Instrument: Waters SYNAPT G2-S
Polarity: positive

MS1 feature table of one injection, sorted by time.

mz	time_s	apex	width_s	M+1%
98.979	179	1.6e2	36	-
193.914	179	1.4e2	8	-
114.977	179	1.4e2	9	-
391.265	181	2.0e2	39	-
258.882	181	1.6e2	17	-
97.984	181	1.1e2	19	-
284.238	182	4.6e2	12	-
293.109	182	1.6e2	15	-
174.122	182	1.5e2	15	-
367.271	182	1.3e2	11	-
218.925	182	1.1e2	11	-
184.952	182	7.5e1	8	-
140.996	183	2.5e2	5	-
92.960	183	1.5e2	9	-
284.294	184	4.6e2	34	-
197.124	184	3.6e2	8	-
173.073	184	3.3e2	8	-
131.923	184	2.6e2	20	-
181.927	184	2.2e2	14	-
268.907	185	3.2e2	7	-
100.951	185	2.5e2	19	-
219.051	185	2.3e2	15	-
280.872	185	1.3e2	14	-
136.069	185	1.3e2	12	-
214.914	186	4.6e2	14	-
312.325	186	3.0e2	12	-
163.107	186	2.1e2	14	-
274.879	186	1.4e2	6	-
313.904	186	1.2e2	9	-
204.110	186	1.1e2	8	-
192.936	187	3.1e2	16	-
268.910	187	2.6e2	11	-
200.139	187	2.5e2	10	-
130.960	187	1.2e2	10	-
284.299	190	3.8e2	8	-
179.101	190	2.2e2	10	-
192.142	191	2.5e2	10	-
201.883	191	2.0e2	12	-
181.104	191	1.8e2	10	-
279.864	191	1.2e2	10	-
130.001	192	2.5e2	12	-
177.943	192	2.1e2	11	-
112.962	192	1.4e2	9	-
187.122	192	1.3e2	26	-
184.988	193	3.6e2	10	-
138.956	193	1.9e2	18	-
178.906	193	1.1e2	7	-
162.932	194	3.7e2	7	-
138.966	194	2.9e2	12	-
142.958	194	2.8e2	10	-
193.924	194	2.5e2	13	-
174.144	194	2.2e2	18	-
186.935	194	1.5e2	12	-
229.138	194	1.4e2	12	-
104.002	196	4.4e2	5	-
156.036	196	4.3e2	14	-
115.960	196	1.8e2	9	-
317.048	196	8.9e1	5	-
230.886	197	4.8e2	10	-
156.956	197	1.2e2	8	-
281.098	198	2.0e2	8	-
135.073	198	1.6e2	11	-
172.127	199	2.9e2	7	-
170.923	199	1.4e2	23	-
120.004	200	3.1e2	10	-
192.935	200	2.7e2	6	-
241.881	200	2.0e2	19	-
78.978	200	1.8e2	22	-
127.972	203	4.9e2	12	-
199.145	203	2.8e2	11	-
190.931	203	2.4e2	29	-
92.993	203	1.8e2	8	-
170.974	203	3.8e2	7	-
367.263	203	2.3e2	12	-
191.913	203	2.1e2	16	-
207.982	203	1.8e2	10	-
140.955	203	1.2e2	10	-
86.011	204	1.4e2	22	-
111.962	205	4.2e2	12	-
94.958	205	2.9e2	10	-
192.946	205	2.8e2	4	-
95.966	205	2.3e2	10	-
194.931	205	1.6e2	12	-
156.958	205	1.3e2	5	-
96.964	205	1.3e2	20	-
101.958	205	1.2e2	8	-
179.059	206	2.4e2	8	-
293.111	206	2.0e2	9	-
118.080	206	1.9e2	40	-
280.872	206	1.8e2	26	-
172.971	206	1.2e2	7	-
70.935	206	1.2e2	9	-
368.274	207	2.0e2	15	-
250.116	207	1.9e2	12	-
182.023	207	1.4e2	6	-
143.953	207	1.2e2	19	-
200.141	208	4.8e2	7	-
131.924	208	3.0e2	19	-
114.961	208	2.2e2	6	-
92.960	208	2.0e2	8	-
138.964	208	1.8e2	13	-
144.987	208	1.5e2	17	-
138.956	208	1.3e2	6	-
134.935	210	4.4e2	5	-
176.979	210	2.3e2	14	-
138.982	210	2.2e2	7	-
110.002	210	1.8e2	17	-
177.950	210	1.4e2	11	-
184.880	210	1.3e2	16	-
246.858	211	2.1e2	14	-
214.137	211	1.8e2	20	-
105.026	212	2.6e2	7	-
122.054	212	2.5e2	18	-
141.977	212	2.4e2	8	-
112.963	212	1.8e2	16	-
135.073	214	3.2e2	14	-
163.033	214	2.8e2	14	-
367.268	214	2.0e2	18	-
285.299	214	1.7e2	13	-
77.031	214	9.7e1	10	-
163.107	216	1.7e2	5	-
159.112	216	1.4e2	11	-
171.145	217	3.2e2	3	-
204.111	217	2.3e2	12	-
172.129	217	1.8e2	12	-
241.883	217	1.7e2	13	-
131.075	217	1.6e2	7	-
124.950	217	9.3e1	9	-
301.077	218	3.4e2	14	-
161.091	218	3.2e2	7	-
219.933	218	2.2e2	9	-
193.914	218	1.1e2	16	-
134.022	218	9.9e1	6	-
95.967	219	3.4e2	12	-
174.121	219	2.2e2	7	-
177.122	220	2.6e2	13	-
192.139	220	2.0e2	5	-
199.146	220	1.2e2	8	-
141.929	221	2.1e2	10	-
181.927	221	1.9e2	13	-
192.942	221	2.1e2	14	-
165.085	221	1.7e2	9	-
179.101	221	1.7e2	18	-
96.929	221	1.6e2	8	-
133.921	221	1.2e2	4	-
130.001	221	8.8e1	8	-
127.949	222	1.1e2	9	-
230.887	222	3.5e2	2	-
195.907	222	3.0e2	26	-
172.970	222	1.9e2	6	-
232.942	222	6.3e1	3	-
138.958	223	2.1e2	9	-
222.124	223	1.0e2	11	-
209.923	224	3.7e2	7	-
139.957	224	3.1e2	22	-
197.125	224	2.7e2	11	-
161.088	224	1.2e2	8	-
154.977	225	2.5e2	15	-
96.966	225	1.8e2	9	-
152.974	225	1.3e2	16	-
156.957	225	8.8e1	14	-
117.928	225	8.4e1	6	-
119.080	225	8.2e1	8	-
151.917	227	2.5e2	22	-
174.144	227	1.9e2	8	-
86.946	227	1.4e2	12	-
92.993	228	2.0e2	10	-
195.909	229	3.5e2	4	-
149.018	229	2.2e2	7	-
86.011	229	1.1e2	8	-
140.085	230	1.0e2	8	-
100.950	231	3.7e2	6	-
413.269	231	3.2e2	9	-
317.052	231	3.0e2	4	-
204.111	231	2.6e2	6	-
429.245	231	2.5e2	7	-
209.975	231	1.6e2	11	-
367.265	231	1.6e2	10	-
98.977	231	1.3e2	10	-
193.913	231	1.2e2	11	-
135.980	231	6.2e1	8	-
140.960	232	3.4e2	10	-
177.944	232	2.5e2	5	-
391.265	232	1.7e2	6	-
270.882	232	7.9e1	8	-
183.108	233	3.5e2	7	-
219.056	233	3.2e2	4	-
199.176	233	2.3e2	13	-
182.961	233	1.7e2	6	-
78.977	233	1.4e2	7	-
138.965	234	3.1e2	8	-
131.923	234	2.3e2	11	-
192.143	234	2.3e2	11	-
258.884	234	1.7e2	14	-
131.076	234	1.6e2	7	-
93.967	234	1.1e2	8	-
185.003	234	8.2e1	6	-
107.042	234	7.5e1	7	-
102.006	235	3.4e2	10	-
413.276	235	1.7e2	4	-
